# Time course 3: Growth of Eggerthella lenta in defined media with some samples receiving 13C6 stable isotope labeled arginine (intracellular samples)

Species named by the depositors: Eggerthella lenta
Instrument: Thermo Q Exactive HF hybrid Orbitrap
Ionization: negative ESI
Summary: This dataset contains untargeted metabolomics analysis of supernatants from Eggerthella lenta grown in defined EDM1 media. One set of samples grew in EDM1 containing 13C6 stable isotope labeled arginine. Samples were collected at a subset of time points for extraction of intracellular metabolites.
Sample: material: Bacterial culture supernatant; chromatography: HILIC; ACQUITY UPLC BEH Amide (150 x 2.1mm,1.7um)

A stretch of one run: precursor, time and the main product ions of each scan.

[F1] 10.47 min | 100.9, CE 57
99.9 100
99.9 1
100.9 1
100.9 6
100.9 1

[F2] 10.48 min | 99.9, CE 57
59.5 1
97.9 1
99.9 100

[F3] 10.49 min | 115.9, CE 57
72.0 13
73.0 16
98.0 22
99.9 100
115.9 61
116.0 6
116.0 9
116.1 11

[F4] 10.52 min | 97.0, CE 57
79.0 100
80.0 10
97.0 51
97.0 11

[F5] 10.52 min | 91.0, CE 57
74.9 74
91.0 100

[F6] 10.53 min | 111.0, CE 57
68.3 30
111.0 100

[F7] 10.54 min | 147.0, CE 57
62.0 100
102.9 5
123.9 5

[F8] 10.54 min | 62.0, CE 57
62.0 100

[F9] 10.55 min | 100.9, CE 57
99.9 2
99.9 100
100.9 9

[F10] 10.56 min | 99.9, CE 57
59.7 2
64.4 1
72.3 1
79.2 2
96.0 1
99.9 100

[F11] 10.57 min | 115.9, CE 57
72.0 14
73.0 19
98.0 25
99.9 100
115.9 64
116.0 7
116.0 13
116.1 18

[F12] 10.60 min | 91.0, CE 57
53.6 91
81.3 100

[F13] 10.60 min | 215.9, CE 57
122.9 6
125.9 7
126.9 18
157.9 100
177.9 9

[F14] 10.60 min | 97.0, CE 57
79.0 100
80.0 11
97.0 53
97.0 13

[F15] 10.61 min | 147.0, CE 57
62.0 100
102.9 4
123.9 4

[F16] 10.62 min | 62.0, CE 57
62.0 100

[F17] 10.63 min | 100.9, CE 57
50.5 12
61.5 19
63.5 13
70.4 12
100.9 14
100.9 100

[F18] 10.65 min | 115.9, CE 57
72.0 15
73.0 21
98.0 25
99.9 100
115.9 55
116.0 8
116.0 16
116.1 17

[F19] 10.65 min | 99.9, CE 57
50.7 2
75.8 2
81.1 2
99.9 100

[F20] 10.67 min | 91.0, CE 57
50.9 87
51.0 69
71.9 80
77.2 84
80.7 71
81.6 100
84.1 72

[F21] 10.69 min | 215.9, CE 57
99.9 5
122.9 8
125.9 8
126.9 20
157.9 100
177.9 6

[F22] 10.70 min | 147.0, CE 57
62.0 100
102.9 5
123.9 5

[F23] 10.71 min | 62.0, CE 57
62.0 100

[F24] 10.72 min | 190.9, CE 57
62.0 17
87.9 23
102.9 100
103.9 20
105.9 4
123.9 22
146.9 7
146.9 58
162.9 8

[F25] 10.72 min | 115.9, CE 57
72.0 13
73.0 22
89.0 5
98.0 23
99.9 100
115.9 38
116.0 6
116.0 10
116.1 11

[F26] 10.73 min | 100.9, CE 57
50.1 14
71.3 15
86.6 17
100.9 24
100.9 100
100.9 21

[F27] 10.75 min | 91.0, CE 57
58.1 83
65.2 100
69.3 91
75.9 100

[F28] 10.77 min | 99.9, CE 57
60.6 2
99.9 100

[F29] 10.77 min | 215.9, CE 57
122.9 6
125.9 7
126.9 15
157.9 100
177.9 5

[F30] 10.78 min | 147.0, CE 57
62.0 100
102.9 5
123.9 5

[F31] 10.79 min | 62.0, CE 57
62.0 100

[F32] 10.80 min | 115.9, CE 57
72.0 17
73.0 19
88.0 5
89.0 5
98.0 27
99.9 100
115.9 41
116.0 9
116.0 12
116.1 15

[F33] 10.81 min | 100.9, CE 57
61.4 18
95.5 18
96.3 17
100.9 100

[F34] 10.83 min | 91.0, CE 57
55.9 89
56.8 87
85.0 100

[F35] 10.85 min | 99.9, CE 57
62.4 2
82.5 3
99.9 100

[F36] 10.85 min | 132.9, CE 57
77.1 4
91.9 3
97.5 3
99.9 3
115.9 5
132.9 100

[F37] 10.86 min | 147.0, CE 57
62.0 100
87.9 4
102.9 5
123.9 8

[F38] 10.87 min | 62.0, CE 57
62.0 100

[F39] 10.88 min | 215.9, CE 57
122.9 5
125.9 8
126.9 18
157.9 100
177.9 6

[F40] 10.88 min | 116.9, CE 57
73.0 48
99.0 4
99.9 65
100.9 4
116.9 100
117.0 10

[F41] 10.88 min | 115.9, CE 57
72.0 17
73.0 24
89.0 5
98.0 33
99.0 6
99.9 100
115.9 42
116.0 9
116.0 15
116.1 20

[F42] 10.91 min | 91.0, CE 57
52.2 69
91.0 100

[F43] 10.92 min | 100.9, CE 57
56.1 29
62.9 25
63.8 26
71.2 24
72.4 24
84.0 24
100.9 47
100.9 100
100.9 46

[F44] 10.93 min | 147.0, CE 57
62.0 100
102.9 7
123.9 8

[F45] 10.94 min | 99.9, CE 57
55.4 3
99.9 100

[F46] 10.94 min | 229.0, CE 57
59.3 21
76.3 21
93.6 23
139.0 28
155.0 30
181.9 100
183.0 53
184.9 39
202.9 43
229.0 26

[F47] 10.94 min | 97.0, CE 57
79.0 100
80.0 8
97.0 38
97.0 11

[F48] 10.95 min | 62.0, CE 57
62.0 100

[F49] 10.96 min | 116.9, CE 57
73.0 48
99.0 5
99.9 54
100.9 3
116.9 100
117.0 10

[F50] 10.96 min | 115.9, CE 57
72.0 25
73.0 32
89.0 4
98.0 40
99.0 9
99.9 100
115.9 42
116.0 10
116.0 17
116.1 18

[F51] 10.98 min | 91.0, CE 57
69.3 76
78.7 100
80.9 84
91.0 85

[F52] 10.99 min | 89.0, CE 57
75.8 8
89.0 100

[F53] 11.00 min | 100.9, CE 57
68.4 17
100.9 25
100.9 100
100.9 26

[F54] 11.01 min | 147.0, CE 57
62.0 100
102.9 6
123.9 6

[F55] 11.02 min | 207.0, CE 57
57.9 5
62.0 16
75.0 28
103.9 4
119.0 69
123.9 6
159.9 6
163.0 100
177.9 4
207.0 53

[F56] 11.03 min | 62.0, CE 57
62.0 100

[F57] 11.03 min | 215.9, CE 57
122.9 6
125.9 6
126.9 19
157.9 100

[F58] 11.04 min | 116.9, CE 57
73.0 56
99.0 4
99.9 72
100.9 4
116.9 100
117.0 11

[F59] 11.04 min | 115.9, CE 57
72.0 22
73.0 34
89.0 5
98.0 41
99.0 11
99.9 100
115.9 43
116.0 9
116.0 23
116.1 24

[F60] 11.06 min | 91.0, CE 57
53.8 68
54.1 79
57.7 76
67.0 72
83.5 81
91.0 100
